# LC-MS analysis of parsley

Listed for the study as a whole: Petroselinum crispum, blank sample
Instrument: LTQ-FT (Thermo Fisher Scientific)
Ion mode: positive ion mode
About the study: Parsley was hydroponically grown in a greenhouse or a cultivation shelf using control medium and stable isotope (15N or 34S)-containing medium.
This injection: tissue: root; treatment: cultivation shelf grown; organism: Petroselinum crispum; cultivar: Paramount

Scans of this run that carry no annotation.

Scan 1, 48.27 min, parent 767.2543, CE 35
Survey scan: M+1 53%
strong (>30%): 748.5124 463.2747 301.2057
medium (5-30%): 750.6511 735.7634 731.3380 715.3151 710.1064 701.2532 695.1913 692.8269 686.4208 681.3210 675.3730 655.5099 644.7764 638.5071 587.1666 560.7625 559.5762 557.4341 537.6575 523.2653 522.6334 518.8170 509.2095 500.4612 465.3454 445.2949 427.3990 417.8871 375.3408 324.3847 285.3028 271.1884 258.2107

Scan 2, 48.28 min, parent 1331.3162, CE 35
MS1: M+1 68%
strong (>30%): 1312.5011 1112.3363

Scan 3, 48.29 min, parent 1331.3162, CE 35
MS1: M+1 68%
strong (>30%): 1309.2230 1287.4272 1282.3519 1217.0032 1096.1421 978.8188 632.5299
medium (5-30%): 1313.7490 1288.6787 1040.3491 955.4766

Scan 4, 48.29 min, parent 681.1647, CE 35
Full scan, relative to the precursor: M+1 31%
strong (>30%): 550.2192 302.1425 301.1360
medium (5-30%): 596.1656 551.2545 549.3177 464.1068 303.0973 287.1422 286.1693
weak (<5%): 664.2249 638.1194 597.2166 595.2602 532.2143 506.1804 505.3039 465.1915 463.1101 434.2155 433.2986 344.2722 288.1720 259.1526 258.1208

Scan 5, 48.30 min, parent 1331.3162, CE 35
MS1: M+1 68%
strong (>30%): 1319.7184 1288.2448 1243.9916 693.2875
medium (5-30%): 1169.5459 611.3046 537.2777

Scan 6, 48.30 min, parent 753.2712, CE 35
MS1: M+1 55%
strong (>30%): 735.4739 707.3080 667.4984
medium (5-30%): 741.1782 736.3466 721.5768 717.2966 709.7199 708.7302 705.2249 703.0172 695.6115 678.5498 627.1152 624.3879 621.4351 619.0303 606.2347 605.1809 593.6325 577.5030 569.2958 542.1999 489.3700 485.2328 451.2712 435.2443 433.2994 421.2077 391.4619 243.2025
weak (<5%): 664.5849 520.3503 341.2787 321.1847 221.8396

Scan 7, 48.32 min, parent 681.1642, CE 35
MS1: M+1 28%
strong (>30%): 550.2049 302.1162 301.1621
medium (5-30%): 596.1465 551.2266 549.3380 506.1985 464.2597 303.2237 287.1255 286.1147
weak (<5%): 664.1895 638.3318 597.2419 595.3469 532.0400 507.2658 505.3719 465.2663 463.1975 434.1830 288.1505 259.0856 257.9836

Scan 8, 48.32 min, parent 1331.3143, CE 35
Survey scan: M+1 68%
strong (>30%): 1284.1865

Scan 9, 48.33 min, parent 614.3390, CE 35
strong (>30%): 433.4711
medium (5-30%): 596.4045 595.2406 568.3148 493.8439 467.3702 451.3478 434.4464
weak (<5%): 599.1570 598.4468 597.5052 593.6725 589.0036 585.3878 578.3940 577.5219 572.7355 570.4474 551.7565 550.4733 549.3236 546.5526 524.4340 523.6884 482.3860 470.2272 468.1715 452.4886 442.8005 435.4376 417.2976 387.2698 370.0051 365.4216 339.1324 300.2125

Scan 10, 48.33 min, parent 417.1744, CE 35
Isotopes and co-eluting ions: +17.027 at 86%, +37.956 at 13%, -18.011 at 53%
strong (>30%): 407.8922 399.2043 398.2427 394.7578
medium (5-30%): 404.8578 400.0149 396.9230 389.3163 388.4633 373.2140 372.1151 371.2134 370.2863 363.0256 356.1584 352.2625 343.3493 335.3405 296.1812 295.1084 287.2723 285.2316 279.1741 277.1493 271.1243 237.1341 233.1342 222.2233 208.2619 197.0994 193.1813
weak (<5%): 355.3069 287.9670 274.2849 260.2003 254.1967

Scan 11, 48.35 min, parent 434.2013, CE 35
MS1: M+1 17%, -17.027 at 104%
strong (>30%): 416.9911 416.2997 415.1913 398.9797 272.1783 271.0270
medium (5-30%): 426.2785 424.4716 420.2487 405.4367 403.1514 401.4035 394.3151 388.1005 386.3233 384.6692 365.4469 360.1060 358.2571 351.8832 347.7625 343.2057 334.8575 308.0278 301.1393 277.0514 269.0846 248.9423 234.1438 151.0613 133.0394
weak (<5%): 407.2401 360.8318 293.9584 258.7491 247.9297

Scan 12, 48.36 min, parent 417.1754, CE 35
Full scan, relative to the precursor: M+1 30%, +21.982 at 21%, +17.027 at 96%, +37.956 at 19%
strong (>30%): 399.2143 192.9546
medium (5-30%): 407.8539 400.0393 394.8964 381.2060 374.2841 371.2251 370.1650 368.6530 352.3871 338.9653 313.3823 309.2414 295.3035 288.1913 277.0761 271.1816 259.0975 255.1325 237.0685 132.9052
weak (<5%): 402.1598 398.2711 372.1079 363.2993 355.0994 347.3010 293.3260 285.2533 269.2647 266.0538 242.9870 231.1838 211.0497 147.0919

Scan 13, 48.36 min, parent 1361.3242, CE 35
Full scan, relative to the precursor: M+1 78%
strong (>30%): 611.8420

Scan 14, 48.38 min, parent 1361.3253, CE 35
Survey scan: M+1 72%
strong (>30%): 1013.2349

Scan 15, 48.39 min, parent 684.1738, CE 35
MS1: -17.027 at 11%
strong (>30%): 551.1992 303.1474 302.1282 301.1518
medium (5-30%): 597.1786 552.2934 550.2510 549.2953 507.2006 465.2305 304.2219 288.1927 287.1234 286.1346
weak (<5%): 665.3207 639.1616 598.2226 596.4859 595.2363 533.0222 506.1693 505.1432 464.2112 463.2070 435.3423 434.2382 260.1094 259.3052 258.1491

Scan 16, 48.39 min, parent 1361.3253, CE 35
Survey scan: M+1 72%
strong (>30%): 1324.9292 1232.7705 1144.3142
medium (5-30%): 1271.8180

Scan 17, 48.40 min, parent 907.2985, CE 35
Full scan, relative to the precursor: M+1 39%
strong (>30%): 894.6210 889.2609 857.9667 840.7597 800.0035 759.2365 742.6789 603.2042 429.2688 271.3019
medium (5-30%): 889.9188 874.4089 873.2980 871.1557 853.1257 827.6768 778.4760 760.1924 745.1996 737.7131 731.3908 702.5414 698.5546 645.3096 628.0357 612.7993 597.2281 595.0583 544.0657 529.4387 507.1019 491.3756 431.3205 427.3693 405.3935 330.2023

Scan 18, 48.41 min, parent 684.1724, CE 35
strong (>30%): 551.2007 303.1692 302.1215 301.1268
medium (5-30%): 598.2928 597.1745 552.2648 550.1703 549.2353 507.2758 465.1496 304.1196 288.1100 287.0586 286.1190
weak (<5%): 666.4213 665.4072 639.3090 596.1376 533.2435 532.4673 506.2475 505.4309 466.2071 464.1402 463.3444 435.2933 434.2692 345.2515 260.0770 259.1282 258.0115

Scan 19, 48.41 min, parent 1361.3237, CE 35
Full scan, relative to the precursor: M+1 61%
strong (>30%): 1315.5078
medium (5-30%): 1326.6226 1284.6965 1228.8694 1048.5988 937.6573

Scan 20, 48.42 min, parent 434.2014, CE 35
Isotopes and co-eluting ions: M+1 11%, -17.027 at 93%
strong (>30%): 399.1110 276.8665 272.1573 271.1107 133.0203
medium (5-30%): 419.2545 417.3009 411.6602 410.3168 398.2283 397.2313 389.4205 381.2359 371.2134 370.1749 368.2542 353.2004 352.0549 348.0583 319.9141 313.2329 304.2052 301.2542 249.0270 244.0092 212.1623 177.1263 129.8498
weak (<5%): 425.5089 406.3581 361.3750 323.3007 308.1627 306.0679 282.9094 135.1640

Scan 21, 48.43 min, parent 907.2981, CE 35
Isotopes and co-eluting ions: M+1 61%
strong (>30%): 891.7155 889.8909 889.2620 863.7751 862.3954 813.5891 800.1695 782.0080 775.9230 751.3002 742.9844 725.4668 428.9946
medium (5-30%): 888.3802 870.6584 858.8527 845.4777 828.0049 821.8236 790.4642 774.1883 764.9694 760.3646 745.0231 741.7180 735.2005 643.5090 631.4665 606.9238 594.2342 588.5190 566.5222 563.1569 532.5452 414.9750 341.9174

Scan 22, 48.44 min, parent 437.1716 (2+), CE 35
strong (>30%): 428.2768 372.6874 371.8758 363.7504 362.8707
medium (5-30%): 742.4191 598.2668 582.3525 427.5719 419.3860 405.7941 399.7066 398.8462 390.9115 354.6843 321.2137 308.2222 299.6241 274.1176 144.8989
weak (<5%): 744.8265 743.4988 566.2832 548.3469 453.3088 384.5830 376.4336 373.3042 368.1642 335.3131 326.2291 320.3613 312.6773 283.6398 179.0195 130.0787

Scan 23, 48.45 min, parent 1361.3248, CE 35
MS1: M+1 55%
strong (>30%): 1312.4126 1301.5541 1299.2767 710.5200 543.4427

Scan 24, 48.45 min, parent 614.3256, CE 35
strong (>30%): 596.3688 433.3929
medium (5-30%): 604.9266 597.2353 595.3273 568.7908 563.9677 544.3179 540.4144 493.4665 485.2874 470.4117 467.2552 451.3280 446.3154 434.3847 306.0111 280.8882
weak (<5%): 584.4623 577.0551 575.8648 572.4367 565.4384 548.8940 524.3055 502.5267 452.5038 438.2115 435.2997 382.0508 370.3796 364.9318 362.0061 307.3342 301.0722 221.0009

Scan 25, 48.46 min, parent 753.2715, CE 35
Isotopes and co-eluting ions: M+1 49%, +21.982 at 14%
strong (>30%): 734.7153 724.6354 717.2916 715.7640 712.4731 709.3209 707.7891 707.0034 693.8260 623.5428 606.0295 577.2963 573.3438 433.2156 341.2647 271.1881 220.1526
medium (5-30%): 735.6247 726.5778 725.6038 721.6964 716.4202 677.8221 669.5619 620.5346 615.6376 569.2551 565.6610 543.1528 538.2766 536.2947 518.9247 462.5405 434.2099 425.3304 258.0107

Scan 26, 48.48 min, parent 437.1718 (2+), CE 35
strong (>30%): 428.3262 427.5737 398.8623 372.7407 371.8268 363.8410 363.1102 299.6927
medium (5-30%): 743.5217 742.4249 598.4448 582.3619 566.4736 419.3932 405.8470 404.8839 399.8081 390.5916 354.6148 335.2897 321.3000 308.1849 298.7789 274.1962 145.0855 129.9956
weak (<5%): 744.4095 615.3967 597.5137 565.7856 564.4582 418.6025 384.7761 355.2673 326.7287 312.4818

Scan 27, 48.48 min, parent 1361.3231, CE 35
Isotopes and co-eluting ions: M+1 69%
strong (>30%): 1325.6830 1286.7576 1279.7087 1199.5793 1050.5616
medium (5-30%): 1318.4139 1277.9579 1081.5479 1076.8601 981.4851 755.6583

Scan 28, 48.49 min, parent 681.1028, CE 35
strong (>30%): 549.1672 301.1092
medium (5-30%): 595.1359 286.0967
weak (<5%): 663.1899 531.1950 505.1544 463.2303 433.2052 343.0933 258.1820

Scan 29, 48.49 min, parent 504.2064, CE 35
strong (>30%): 339.0301 320.8759
medium (5-30%): 486.6837 485.3800 439.3503 430.4659 338.3545 328.0474 302.9447 162.9165 149.0521 144.9880
weak (<5%): 481.4090 468.2162 467.2059 466.4328 457.3122 440.0941 431.1972 400.4115 374.8166 366.2450 356.1135 340.9954 325.2838 317.8403 307.9683 307.1255 293.1761 284.7275 271.0888 233.0708 191.1596 179.0882 176.9733 167.0964

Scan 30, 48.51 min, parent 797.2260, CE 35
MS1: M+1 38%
strong (>30%): 778.3735 775.2336 753.4073 668.2591 649.5556 645.6218
medium (5-30%): 779.3971 765.1267 761.4495 751.1111 750.4264 738.3835 734.5681 731.5435 723.4423 705.2759 698.5881 670.2343 667.4177 650.3325 648.2712 644.5720 635.4151 634.7676 622.3561 599.3774 580.3699 574.5468 564.4335 561.0509 472.2672 441.4601 427.2379 370.1181 301.2117 272.7982

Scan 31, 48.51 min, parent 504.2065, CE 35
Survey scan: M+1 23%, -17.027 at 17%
strong (>30%): 486.5141 338.8498 320.9997
medium (5-30%): 485.3377 439.3164 356.2560 320.2932 311.0962 303.0641 232.9678 162.8452 159.0249 149.0252 145.0668
weak (<5%): 495.4223 494.8203 477.0436 469.4283 468.6885 466.4173 451.3430 448.6588 440.3690 431.2419 430.3642 412.1279 408.9349 357.2192 327.9102 310.3633 293.0861 284.9898 282.1574 275.1824 191.0818 167.1287

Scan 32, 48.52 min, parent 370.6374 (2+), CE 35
strong (>30%): 467.2497 466.2411 361.9552 275.0781 144.9879
medium (5-30%): 612.2828 611.3215 468.3727 449.2973 448.1633 431.1491 362.8152 352.5055 339.3194 333.3772 329.9735 283.7617 274.1283 257.1494 200.9864 173.1719 130.0715
weak (<5%): 593.2436 432.1629 353.3863 347.5883 342.2992 321.5490 306.2304 305.5618 297.1352 292.5741 282.6247 276.0990 199.2497 125.9247

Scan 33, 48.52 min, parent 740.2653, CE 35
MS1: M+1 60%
strong (>30%): 722.3342 654.1510 577.3514 466.5062 401.2924 315.2452 274.0768
medium (5-30%): 731.7847 721.3741 703.5815 701.8376 695.4828 694.6160 665.5024 647.6567 639.5981 617.0906 611.4948 593.1917 578.3517 563.2270 531.5150 519.0248 467.3930 451.2561 436.2267 388.4276 379.1501 358.3989 342.3671 316.2521 307.3092 293.9246 272.7090 271.1802 258.1218

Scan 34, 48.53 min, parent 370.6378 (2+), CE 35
strong (>30%): 467.2465 466.2690 362.4541 361.6919 274.0727
medium (5-30%): 612.2682 611.3619 468.3653 449.3462 448.1526 431.3502 352.5855 339.1610 333.4076 330.4254 283.6851 275.1682 201.0739 173.1359 145.0629 130.0733
weak (<5%): 593.3599 353.2435 347.5963 342.2563 339.8060 328.6370 321.2317 312.1537 306.0926 297.1584 292.3971 284.3333 278.8359 257.1953 199.0780

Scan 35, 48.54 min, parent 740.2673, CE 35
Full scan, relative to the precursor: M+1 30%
strong (>30%): 722.3290 721.5759 673.5726 654.1871 593.3180 577.1990 401.4427 315.1793 272.0228 271.1137
medium (5-30%): 703.6583 699.4608 695.3011 680.4048 659.2057 611.5263 610.3400 596.2094 579.5045 578.2385 574.8922 563.3476 549.4249 542.3893 533.0628 520.4983 454.2034 438.3947 434.1833 407.1877 383.3488 374.4351 316.2510 307.3753 298.8732 250.1960

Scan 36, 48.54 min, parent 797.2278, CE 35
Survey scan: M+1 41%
strong (>30%): 779.4131 778.6022 775.1888 765.7387 753.4001 752.6964 668.2335 667.4443 598.1985
medium (5-30%): 784.8693 772.1048 760.4321 711.2594 710.5161 689.6348 676.1674 657.1087 652.2206 649.4698 648.5214 615.6183 578.5016 549.2850 543.2464 530.0367 523.1111 493.0869 473.1729 472.3768 454.2841 443.4432 429.2423 414.8860 411.3220 301.1100 249.0523

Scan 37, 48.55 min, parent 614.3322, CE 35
strong (>30%): 596.3559 595.1930 467.3632 433.3733 274.0335
medium (5-30%): 586.8788 584.6395 583.0898 578.5342 570.5190 568.4493 559.2488 554.1848 548.2840 540.2679 539.3156 514.5908 499.1187 485.3040 482.4073 481.3526 476.4320 464.2908 451.2380 424.0549 417.2914 387.2431 384.3228 370.7036 341.1558 339.1980 330.3328 320.7552 318.7275 301.8353 288.2827

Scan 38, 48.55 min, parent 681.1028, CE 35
strong (>30%): 549.1944 301.1217
medium (5-30%): 595.1104 286.1202
weak (<5%): 663.0809 637.1026 531.2463 505.1364 463.1383 433.2593 343.3109 258.1253

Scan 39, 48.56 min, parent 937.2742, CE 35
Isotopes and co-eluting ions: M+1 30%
strong (>30%): 918.6230 901.4274 900.6971 877.6273 798.2806 754.0872 592.8752 584.0118 494.5231 424.2353
medium (5-30%): 919.3513 906.1321 873.9859 862.0739 790.4533 787.2106 758.5707 734.8798 727.1379 694.4073 644.5779 639.3447 628.4934 617.1267 602.5606 598.7192 595.4458 562.0870 560.6638 531.4529 525.1841 481.3376 434.3364 433.3789 368.0495 343.4128

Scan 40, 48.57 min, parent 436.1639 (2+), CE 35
strong (>30%): 742.3992 427.5498 398.8304 371.8209 362.8483
medium (5-30%): 743.4678 724.3969 598.3776 428.2789 418.3543 404.7310 384.8631 353.9031 298.5705 129.9461
weak (<5%): 796.3174 725.3008 719.3102 622.4481 564.3449 419.2153 417.3606 405.3878 390.5089 389.6501 375.6587 363.7696 352.9145 334.2022 324.6892 320.1800 311.2827 308.2985 282.8961 274.2208 257.1021
